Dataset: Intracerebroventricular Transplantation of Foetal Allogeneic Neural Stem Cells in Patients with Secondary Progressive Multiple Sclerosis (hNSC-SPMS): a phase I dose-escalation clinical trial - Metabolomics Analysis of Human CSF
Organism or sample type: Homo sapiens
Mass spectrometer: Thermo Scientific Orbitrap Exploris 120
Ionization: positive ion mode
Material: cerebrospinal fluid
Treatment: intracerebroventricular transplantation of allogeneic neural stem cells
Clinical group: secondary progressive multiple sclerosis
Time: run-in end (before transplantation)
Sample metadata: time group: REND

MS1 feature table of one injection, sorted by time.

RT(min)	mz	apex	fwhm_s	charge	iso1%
2.07	209.1172	8.0e4	1	-	-
2.07	434.8073	5.3e4	4	-	-
2.07	337.2350	5.0e4	5	-	-
2.07	339.0543	8.8e5	2	-	-
2.07	206.5126	4.4e5	1	2	23
2.07	387.2742	4.1e5	2	1	25
2.07	361.0363	3.6e5	1	-	-
2.07	329.3163	3.5e5	1	1	24
2.07	258.2792	3.4e5	1	-	-
2.07	340.0533	1.6e5	1	-	-
2.07	407.0417	1.4e5	1	-	-
2.07	370.9915	1.1e5	1	-	-
2.07	341.0511	1.1e5	1	-	-
2.07	322.0778	1.1e5	2	-	-
2.07	281.0510	9.7e4	2	-	-
2.07	799.6693	8.8e4	13	-	-
2.07	438.9792	7.0e4	2	-	-
2.07	221.1536	5.5e4	2	-	-
2.07	269.1385	5.1e4	8	-	-
2.08	225.0436	5.0e5	2	-	-
2.08	291.0877	4.1e5	1	-	-
2.08	189.0400	3.1e5	1	-	-
2.08	201.0773	2.8e5	1	-	-
2.08	155.0161	1.2e5	1	-	-
2.08	202.0698	1.2e5	1	-	-
2.08	256.2999	1.1e5	1	-	-
2.08	366.2251	9.3e4	3	-	-
2.08	316.2847	7.7e4	3	-	-
2.08	351.2982	5.8e4	1	-	-
2.08	460.9611	5.0e4	1	-	-
2.08	373.2198	5.1e5	1	-	-
2.08	634.1509	2.2e5	18	-	-
2.08	293.1723	1.1e5	4	-	-
2.08	199.1693	1.1e5	1	-	-
2.08	368.2643	9.4e4	1	-	-
2.08	786.1834	9.3e4	10	-	-
2.08	408.3085	9.0e4	1	-	-
2.08	292.1883	8.5e4	5	-	-
2.08	433.7994	6.1e4	10	-	-
2.09	413.2664	3.9e5	6	1	29
2.09	99.0138	1.4e5	2	-	-
2.09	291.1566	1.1e5	8	-	-
2.09	149.0233	1.0e5	2	-	-
2.09	385.3332	6.2e4	3	-	-
2.09	543.1004	3.9e5	6	1	48
2.09	463.2328	1.9e5	1	-	-
2.09	531.2205	1.8e5	1	-	-
2.09	161.0812	1.7e5	2	-	-
2.09	301.1985	1.5e5	2	-	-
2.09	205.0171	9.8e4	7	-	-
2.09	214.2529	7.6e4	1	-	-
2.09	400.3379	6.4e4	6	-	-
2.09	385.1833	6.2e4	1	-	-
2.09	237.1470	5.9e4	3	-	-
2.10	304.1883	6.3e5	1	-	-
2.10	635.1475	1.5e5	15	-	-
2.10	307.1516	6.6e4	1	-	-
2.10	239.1278	8.6e5	1	1	9
2.10	136.0216	6.6e5	1	-	-
2.10	348.2146	4.1e5	2	-	-
2.10	210.1853	1.4e5	1	-	-
2.10	265.1771	1.2e5	2	-	-
2.10	155.1431	5.8e4	4	-	-
2.11	308.2221	2.9e5	2	-	-
2.11	406.3380	2.8e5	6	-	-
2.11	272.2221	2.4e5	1	-	-
2.11	785.1842	2.4e5	11	-	-
2.11	407.3462	2.1e5	7	2	65
2.11	294.2039	2.1e5	1	-	-
2.11	398.3408	2.0e5	8	2	60
2.11	397.3327	2.0e5	7	2	55
2.11	384.3249	1.6e5	6	-	-
2.11	312.2533	1.6e5	4	-	-
2.11	270.3156	1.3e5	2	-	-
2.11	393.3302	1.1e5	5	-	-
2.11	343.2858	1.0e5	6	-	-
2.11	371.3165	8.1e4	10	-	-
2.11	338.3418	5.9e4	3	-	-
2.11	421.7718	5.7e4	8	-	-
2.11	536.1656	5.5e4	9	-	-
2.11	175.1481	7.1e5	1	1	16
2.11	113.0711	5.9e5	2	-	-
2.11	633.1506	4.2e5	17	-	-
2.11	124.0871	3.7e5	1	-	-
2.11	268.1883	2.8e5	1	-	-
2.11	266.1517	2.5e5	1	-	-
2.11	273.2536	2.3e5	1	-	-
2.11	925.2712	2.1e5	4	-	-
2.11	924.2706	1.9e5	5	-	-
2.11	298.1107	1.6e5	1	-	-
2.11	80.0495	1.6e5	4	-	-
2.11	505.3351	1.1e5	2	-	-
2.11	374.3267	9.6e4	1	-	-
2.11	690.1595	8.9e4	2	-	-
2.11	759.6380	8.3e4	10	-	-
2.11	321.1675	6.0e4	1	-	-
2.11	75.0998	5.9e4	12	-	-
2.11	247.1304	5.3e4	4	-	-
2.11	244.1908	5.1e4	4	-	-
2.11	330.2041	4.9e4	1	-	-
